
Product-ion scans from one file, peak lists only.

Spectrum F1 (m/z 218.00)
{"peaks": {"168.0000": 194, "96.0000": 103, "58.0000": 999}}
